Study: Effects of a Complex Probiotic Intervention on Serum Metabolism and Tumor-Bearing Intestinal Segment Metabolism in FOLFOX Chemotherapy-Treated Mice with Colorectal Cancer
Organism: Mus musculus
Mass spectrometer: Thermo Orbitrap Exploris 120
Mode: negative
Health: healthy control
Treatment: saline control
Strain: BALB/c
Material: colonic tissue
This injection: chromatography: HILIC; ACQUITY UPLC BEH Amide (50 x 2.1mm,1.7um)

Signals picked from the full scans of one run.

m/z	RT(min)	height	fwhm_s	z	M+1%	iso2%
682.113	3.75	5.7e5	3	-	-	-
243.061	3.75	4.6e5	3	-	-	-
704.095	3.75	4.2e5	3	1	30	-
556.162	3.75	4.1e5	4	1	20	-
319.042	3.75	3.7e5	5	-	-	-
154.974	3.75	3.5e5	2	-	-	-
241.022	3.75	3.3e5	3	-	-	-
147.042	3.75	3.0e5	3	-	-	-
919.150	3.75	2.5e5	3	-	-	-
151.061	3.75	2.2e5	5	-	-	-
313.972	3.75	2.2e5	3	-	-	-
598.135	3.75	1.8e5	3	-	-	-
293.098	3.75	1.6e5	3	-	-	-
296.050	3.76	2.0e6	6	1	7	-
285.012	3.76	1.7e6	3	-	-	-
315.079	3.76	1.6e6	3	1	12	-
321.093	3.76	1.5e6	4	-	-	-
620.119	3.76	1.2e6	3	1	15	-
405.064	3.76	1.0e6	3	-	-	-
399.056	3.76	7.6e5	3	-	-	-
327.058	3.76	6.1e5	3	-	-	-
626.133	3.76	5.3e5	3	-	-	-
281.017	3.76	4.6e5	4	-	-	-
636.093	3.76	4.2e5	3	-	-	-
552.117	3.76	3.9e5	3	-	-	-
87.008	3.76	3.7e5	30	-	-	-
574.100	3.76	3.5e5	3	-	-	-
642.103	3.76	3.4e5	3	-	-	-
558.131	3.76	3.2e5	3	-	-	-
327.107	3.76	3.2e5	4	-	-	-
328.006	3.76	3.2e5	3	-	-	-
857.155	3.76	3.0e5	3	-	-	-
236.029	3.76	2.9e5	5	-	-	-
925.158	3.76	2.9e5	3	-	-	-
288.119	3.76	2.5e5	3	-	-	-
628.184	3.76	2.4e5	3	-	-	-
312.024	3.76	2.3e5	5	-	-	-
877.221	3.76	2.1e5	3	-	-	-
245.970	3.76	1.9e5	3	-	-	-
195.017	3.76	1.8e5	3	-	-	-
297.996	3.76	1.7e5	3	-	-	-
549.061	3.76	1.7e5	4	-	-	-
213.027	3.76	1.5e5	3	-	-	-
241.011	3.77	1.8e6	3	-	-	-
160.024	3.77	1.6e6	3	-	-	-
304.060	3.77	1.5e6	7	1	12	-
168.027	3.77	1.2e6	5	-	-	-
299.025	3.77	1.1e6	5	1	9	-
231.022	3.77	7.6e5	3	-	-	-
250.030	3.77	6.1e5	4	-	-	-
411.077	3.77	5.0e5	3	-	-	-
228.048	3.77	4.9e5	5	-	-	-
316.043	3.77	4.8e5	3	-	-	-
378.053	3.77	4.6e5	3	-	-	-
343.075	3.77	4.4e5	3	-	-	-
237.036	3.77	4.2e5	3	-	-	-
337.061	3.77	3.7e5	3	-	-	-
234.062	3.77	2.8e5	3	-	-	-
421.038	3.77	2.8e5	3	-	-	-
476.124	3.77	2.6e5	3	-	-	-
266.004	3.77	2.5e5	5	-	-	-
536.062	3.77	2.4e5	4	-	-	-
367.055	3.77	2.3e5	5	-	-	-
305.134	3.77	2.3e5	5	-	-	-
343.017	3.77	2.2e5	4	-	-	-
162.030	3.77	1.9e5	13	-	-	-
533.087	3.77	1.9e5	5	-	-	-
328.235	3.77	1.8e5	111	-	-	-
487.067	3.77	1.7e5	3	-	-	-
353.035	3.77	1.6e5	2	-	-	-
272.017	3.77	1.6e5	5	-	-	-
404.103	3.77	1.6e5	3	-	-	-
247.092	3.79	6.8e5	3	-	-	-
606.103	3.79	2.9e5	3	-	-	-
538.102	3.79	2.6e5	3	-	-	-
256.044	3.79	2.4e5	4	-	-	-
269.017	3.79	2.0e5	5	-	-	-
626.168	3.79	1.8e5	3	-	-	-
413.045	3.79	1.7e5	5	-	-	-
306.251	3.79	1.6e5	86	-	-	-
369.066	3.80	2.0e6	3	1	11	-
301.064	3.80	1.5e6	3	-	-	-
380.059	3.80	1.0e6	3	-	-	-
307.078	3.80	7.4e5	6	-	-	-
389.131	3.80	7.1e5	5	1	16	-
323.045	3.80	5.0e5	3	-	-	-
391.048	3.80	4.2e5	4	-	-	-
385.041	3.80	3.8e5	3	-	-	-
486.061	3.80	2.7e5	3	-	-	-
335.065	3.80	2.6e5	2	-	-	-
329.060	3.80	2.2e5	5	-	-	-
114.019	3.80	1.8e5	11	-	-	-
540.060	3.80	1.7e5	3	-	-	-
339.020	3.80	1.7e5	3	-	-	-
454.044	3.80	1.5e5	3	-	-	-
303.022	3.81	5.9e5	5	-	-	-
288.011	3.81	5.7e5	4	1	17	-
442.068	3.81	4.0e5	3	-	-	-
299.016	3.81	3.9e5	8	-	-	-
203.030	3.81	3.6e5	3	-	-	-
